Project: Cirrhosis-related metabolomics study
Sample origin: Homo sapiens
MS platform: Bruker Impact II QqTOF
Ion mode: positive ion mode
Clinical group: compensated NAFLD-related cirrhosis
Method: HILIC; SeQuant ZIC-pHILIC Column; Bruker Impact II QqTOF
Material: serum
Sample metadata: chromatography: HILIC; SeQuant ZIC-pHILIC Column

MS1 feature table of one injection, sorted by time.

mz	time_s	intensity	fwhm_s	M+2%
566.353	555	1.6e3	18	-
217.103	555	1.1e3	15	-
143.075	555	4.1e2	20	-
263.203	558	1.4e3	15	-
510.398	558	1.3e3	82	-
499.222	558	1.1e3	15	-
128.075	558	1.0e3	12	-
785.660	558	6.3e2	32	-
757.630	558	5.3e2	12	-
480.353	558	5.1e2	29	-
734.573	558	4.8e2	35	-
717.600	558	4.8e2	21	-
701.568	561	2.5e3	35	-
782.578	561	2.3e3	47	-
542.353	561	2.0e3	18	-
810.605	561	1.4e3	38	-
133.065	561	1.1e3	12	-
812.622	561	8.5e2	41	-
806.573	561	8.3e2	35	-
163.091	561	6.4e2	15	-
94.069	564	1.8e3	12	-
729.598	564	1.5e3	38	-
577.213	564	1.3e3	12	-
731.613	564	1.2e3	44	-
813.691	564	1.0e3	21	-
228.203	564	1.0e3	27	-
811.679	564	7.7e2	41	-
690.570	564	4.5e2	21	-
426.365	567	1.5e3	29	-
424.351	567	1.2e3	29	-
154.058	567	1.0e3	15	-
294.162	567	6.9e2	29	-
215.144	567	6.4e2	18	-
315.242	570	1.1e3	12	-
131.967	570	8.2e2	24	-
616.183	573	1.0e3	14	-
86.065	579	8.4e2	41	-
83.064	585	2.2e3	12	-
300.283	585	1.1e3	26	-
152.042	588	2.4e3	9	-
74.027	588	1.7e3	13	-
149.032	588	1.6e3	9	-
88.043	588	1.3e3	15	-
127.044	591	2.3e3	16	-
151.080	591	2.2e3	12	-
181.096	591	2.1e3	13	-
164.069	591	1.6e3	13	-
97.032	591	1.3e3	33	-
109.032	591	7.8e2	27	-
200.107	591	6.7e2	13	-
263.068	591	5.1e2	16	-
146.097	593	1.5e3	14	-
161.098	593	5.2e2	13	-
184.053	597	2.1e3	8	-
141.045	597	1.9e3	18	-
191.109	597	1.4e3	14	-
113.112	601	2.4e3	15	-
190.124	601	1.4e3	9	-
259.098	601	7.2e2	15	-
156.083	601	4.3e2	21	-
131.122	604	1.4e3	12	-
203.119	604	8.4e2	9	-
151.053	606	1.6e3	8	-
155.076	606	1.1e3	14	-
173.085	606	1.0e3	5	-
201.067	606	5.9e2	24	-
315.132	609	1.8e3	9	-
152.037	609	1.3e3	8	-
221.093	609	5.9e2	15	-
185.038	612	7.1e2	21	-
270.154	612	9.8e2	27	-
129.059	615	5.2e2	20	-
739.576	618	2.2e3	12	-
790.581	618	1.8e3	15	-
741.573	618	1.5e3	15	-
737.580	618	1.5e3	12	-
551.072	618	1.4e3	15	-
820.079	618	1.3e3	15	-
654.080	618	1.3e3	18	-
666.059	618	1.2e3	21	-
767.076	618	1.1e3	15	-
147.027	618	1.1e3	15	-
340.056	618	1.1e3	18	-
447.060	618	1.1e3	15	-
789.586	618	1.0e3	12	-
766.076	618	9.9e2	15	-
875.080	618	9.8e2	15	-
578.572	618	9.7e2	12	-
872.084	618	9.2e2	15	-
764.083	618	8.0e2	12	-
607.560	618	7.7e2	15	-
793.075	618	6.8e2	15	-
871.088	618	6.5e2	15	-
613.059	618	6.2e2	15	-
791.581	621	2.5e3	18	-
167.076	621	2.4e3	12	-
177.049	621	2.4e3	21	-
444.065	621	2.2e3	18	-
553.064	621	1.9e3	12	-
338.058	621	1.7e3	18	-
821.079	621	1.6e3	15	48
90.059	621	1.6e3	12	-
311.207	621	1.6e3	12	-
707.084	621	1.6e3	21	-
611.063	621	1.6e3	21	-
503.058	621	1.3e3	18	-
315.237	621	1.3e3	15	-
495.070	621	1.3e3	15	-
550.072	621	1.2e3	18	-
768.071	621	1.2e3	15	-
910.086	621	9.9e2	15	-
601.079	621	9.7e2	15	-
336.061	621	8.4e2	18	-
580.566	621	7.1e2	15	-
116.075	624	2.4e3	35	-
552.069	624	2.4e3	21	-
113.064	624	2.2e3	12	-
738.575	624	1.9e3	15	-
448.059	624	1.8e3	18	-
796.573	624	1.4e3	15	-
139.080	624	1.4e3	12	-
93.070	624	1.1e3	12	-
445.061	624	1.1e3	12	-
818.078	624	8.2e2	15	-
910.752	624	7.9e2	15	-
732.076	624	7.3e2	12	-
730.083	624	7.0e2	15	-
714.575	624	6.3e2	15	-
72.084	624	5.5e2	20	-
113.086	627	2.5e3	20	-
137.076	627	2.3e3	17	-
259.098	627	1.5e3	20	-
88.091	627	1.1e3	14	-
70.068	630	1.4e3	11	-
164.097	630	1.2e3	12	-
106.090	630	7.5e2	38	-
295.119	633	1.7e3	14	-
85.032	633	1.3e3	23	-
162.081	635	2.1e3	11	-
144.071	638	6.3e2	20	-
278.130	638	6.1e2	34	-
292.110	641	2.4e3	17	-
155.048	641	2.0e3	20	-
223.099	641	1.9e3	17	-
128.036	641	1.8e3	12	-
328.146	644	2.4e3	17	-
117.118	644	2.0e3	32	-
74.027	647	1.4e3	13	-
263.092	647	8.1e2	10	-
171.101	647	7.6e2	48	-
178.013	651	7.7e2	10	-
213.055	652	7.3e2	7	-
187.078	652	6.0e2	6	-
338.196	652	5.9e2	21	-
235.100	654	7.6e2	5	-
176.072	654	6.9e2	5	-
198.103	656	2.5e3	9	-
331.118	657	4.0e2	6	-
302.129	658	4.9e2	13	-
159.056	659	1.3e3	17	-
310.138	659	1.2e3	22	-
142.041	660	7.6e2	4	-
161.035	660	4.3e2	10	-
274.095	660	7.5e2	5	-
141.045	661	1.1e3	13	-
221.092	661	8.0e2	17	-
291.125	661	6.5e2	18	-
161.071	661	6.2e2	20	-
201.103	662	6.7e2	13	-
159.002	663	9.4e2	54	-
496.346	663	4.7e2	9	-
98.979	665	2.3e3	27	-
157.022	665	1.5e3	28	-
344.141	665	7.4e2	36	-
175.033	666	8.8e2	40	-
288.082	666	6.3e2	11	-
140.007	666	6.1e2	18	-
116.991	666	5.7e2	30	-
262.045	667	1.1e3	10	-
177.013	667	8.8e2	19	-
630.244	668	6.6e2	6	-
171.101	670	6.6e2	21	-
217.044	670	7.7e2	31	-
201.067	670	6.5e2	13	-
249.115	670	5.8e2	7	-
367.159	671	4.2e2	5	-
282.125	672	5.0e2	11	-
86.100	676	7.4e2	38	-
116.039	677	5.9e2	7	-
282.126	678	5.9e2	3	-
220.088	678	6.4e2	23	-
315.240	678	4.7e2	7	-
248.095	682	7.1e2	5	-
220.088	682	6.4e2	23	-
128.075	682	5.7e2	8	-
119.094	683	5.4e2	22	-
125.076	684	5.9e2	25	-
294.161	684	7.3e2	27	-
88.043	686	4.8e2	8	-
161.072	687	6.0e2	5	-
277.109	692	6.9e2	16	-
171.101	692	5.5e2	13	-
328.144	693	5.8e2	8	-
378.165	693	1.3e3	41	-
140.007	696	5.2e2	9	-
280.147	697	4.9e2	7	-
315.238	698	5.2e2	8	-
304.168	699	1.7e3	11	-
228.201	699	4.7e2	3	-
309.137	700	6.3e2	9	-
217.042	701	5.3e2	5	-
263.094	702	6.7e2	11	-
276.161	703	1.1e3	10	-
328.146	704	5.8e2	9	-
247.217	707	5.4e2	11	-
141.045	709	6.6e2	9	-
175.033	710	5.6e2	19	-
294.160	713	4.6e2	8	-
212.101	716	5.8e2	24	-
200.046	716	8.5e2	22	-
102.132	718	4.6e2	9	-
311.206	720	5.8e2	8	-
263.018	724	1.0e3	6	-
95.065	725	5.3e2	8	-
129.070	725	4.9e2	5	-
311.209	726	4.8e2	8	-
125.076	729	5.5e2	11	-
147.082	731	4.5e2	6	-
298.059	732	1.4e3	12	-
228.202	732	5.4e2	6	-
175.033	732	4.8e2	14	-
212.102	733	4.2e2	7	-
111.079	733	7.8e2	43	-
116.075	733	6.3e2	45	-
81.035	733	4.8e2	5	-
179.066	733	3.5e2	5	-
158.087	736	5.5e2	18	-
157.065	736	5.1e2	4	-
201.066	737	4.4e2	9	-
246.212	740	2.4e3	308	-
86.100	740	6.3e2	19	-
311.208	740	4.3e2	8	-
171.101	744	9.5e2	30	-
108.060	745	1.6e3	47	-
141.045	745	5.9e2	14	-
264.224	745	5.3e2	5	-
227.120	748	7.0e2	14	-
95.064	748	4.5e2	7	-
311.207	748	8.1e2	5	-
119.094	750	6.1e2	8	-
333.134	751	1.1e3	37	-
200.046	753	1.1e3	24	-
83.025	754	1.0e3	25	-
129.071	756	4.6e2	11	-
141.044	756	7.0e2	8	-
241.039	758	3.9e2	6	-
311.153	759	1.4e3	45	-
272.024	761	5.1e2	11	-
496.347	762	9.4e2	14	-
212.099	762	7.3e2	18	-
116.075	765	4.9e2	4	-
311.207	765	2.3e3	13	-
314.229	765	1.4e3	10	-
116.006	765	1.2e3	9	-
248.028	768	2.2e3	6	-
231.001	768	1.6e3	7	-
593.012	768	1.5e3	9	-
708.005	768	1.4e3	7	-
316.241	768	1.2e3	14	-
135.028	768	1.2e3	7	-
478.017	768	1.2e3	7	-
937.997	768	1.2e3	7	-
597.966	768	5.2e2	7	-
137.988	769	1.5e3	14	-
823.000	769	1.1e3	7	-
363.021	769	6.6e2	7	-
295.176	771	1.3e3	11	-
942.950	771	5.3e2	9	-
313.223	772	8.2e2	9	-
228.202	774	7.2e2	27	-
212.102	774	5.8e2	11	-
125.076	774	9.9e2	28	-
116.075	774	7.0e2	13	-
157.066	774	5.5e2	16	-
147.081	776	1.0e3	4	-
157.022	776	9.3e2	17	-
132.107	777	6.6e2	44	-
171.101	781	8.8e2	23	-
111.078	782	5.5e2	12	-
311.152	783	1.2e3	22	-
159.055	786	6.4e2	32	-
86.100	787	6.8e2	17	-
102.132	788	7.8e2	13	-
130.054	788	5.3e2	7	-
311.208	791	6.1e2	8	-
175.034	797	4.7e2	9	-
315.239	799	7.2e2	21	-
228.201	800	3.8e2	7	-
333.134	803	8.3e2	49	-
357.256	803	6.1e2	18	-
111.079	803	5.8e2	21	-
171.101	804	5.8e2	5	-
311.151	807	7.7e2	5	-
264.223	807	6.1e2	26	-
179.134	809	1.1e3	19	-
159.056	811	5.8e2	5	-
130.054	812	5.5e2	5	-
119.094	815	6.5e2	13	-
311.153	815	6.4e2	14	-
272.023	815	5.7e2	18	-
132.107	816	6.6e2	22	-
159.055	817	5.7e2	7	-
200.046	820	1.2e3	38	-
102.132	820	6.7e2	19	-
159.001	825	4.3e2	5	-
311.207	827	7.2e2	18	-
81.035	827	5.6e2	22	-
159.055	828	4.5e2	3	-
157.022	828	8.7e2	30	-
311.153	829	4.6e2	6	-
119.094	831	4.2e2	3	-
264.221	831	5.5e2	6	-
141.045	831	5.3e2	4	-
132.107	832	6.0e2	5	-
228.202	836	4.2e2	3	-
179.067	836	3.8e2	3	-
162.118	836	7.1e2	15	-
148.065	837	8.0e2	11	-
119.095	838	4.4e2	4	-
264.223	839	6.2e2	11	-
272.024	840	5.5e2	6	-
217.044	840	5.1e2	4	-
175.034	840	6.4e2	1	-
102.132	841	6.9e2	5	-
159.002	844	4.3e2	5	-
159.056	847	5.3e2	17	-
311.207	848	6.9e2	15	-
102.131	848	5.8e2	4	-
228.202	849	5.2e2	4	-
125.075	850	6.6e2	10	-
315.238	852	4.6e2	10	-
224.119	856	7.1e2	17	-
131.122	856	4.9e2	7	-
125.076	857	4.8e2	7	-
264.223	862	4.9e2	7	-
132.107	865	5.9e2	42	-
104.111	866	5.1e2	7	-
228.202	869	5.1e2	14	-
81.035	874	6.1e2	13	-
148.066	876	8.2e2	9	-
116.075	876	5.5e2	15	-
247.216	881	5.6e2	10	-
200.047	882	5.3e2	6	-
155.979	884	5.5e2	7	-
311.207	885	7.3e2	15	-
176.153	885	4.3e2	5	-
159.055	886	6.8e2	11	-
130.091	886	4.2e2	3	-
125.075	887	5.6e2	8	-
228.202	887	4.7e2	6	-
205.161	887	5.7e2	15	-
102.132	891	4.1e2	4	-
148.066	891	5.3e2	5	-
170.098	893	6.1e2	9	-
264.223	893	6.3e2	8	-
175.034	895	3.9e2	6	-
81.035	896	7.9e2	4	-
73.068	897	5.7e2	7	-
200.048	899	5.9e2	13	-
148.065	901	7.2e2	12	-
102.132	902	6.4e2	4	-
170.098	902	6.3e2	6	-
119.094	903	6.2e2	18	-
81.035	903	7.5e2	7	-
159.002	906	4.2e2	3	-
217.044	907	4.4e2	4	-
264.224	908	6.2e2	6	-
157.023	908	9.2e2	38	-
125.076	911	5.2e2	6	-
131.122	911	4.8e2	6	-
132.107	916	8.9e2	24	-
104.112	917	5.7e2	6	-
148.065	918	5.8e2	6	-
175.032	918	4.5e2	4	-
315.238	919	5.4e2	9	-
130.114	921	6.7e2	9	-
159.002	921	5.3e2	6	-
170.098	923	4.8e2	8	-
162.137	924	9.0e2	9	-
130.091	925	1.2e3	14	-
191.145	925	7.6e2	17	-
315.239	925	6.0e2	4	-
116.075	926	5.7e2	5	-
73.069	926	4.1e2	5	-
130.114	932	4.1e2	6	-
315.238	936	6.1e2	20	-
86.100	937	4.2e2	5	-
148.066	938	5.3e2	5	-
132.107	939	6.8e2	12	-
130.092	939	6.2e2	4	-
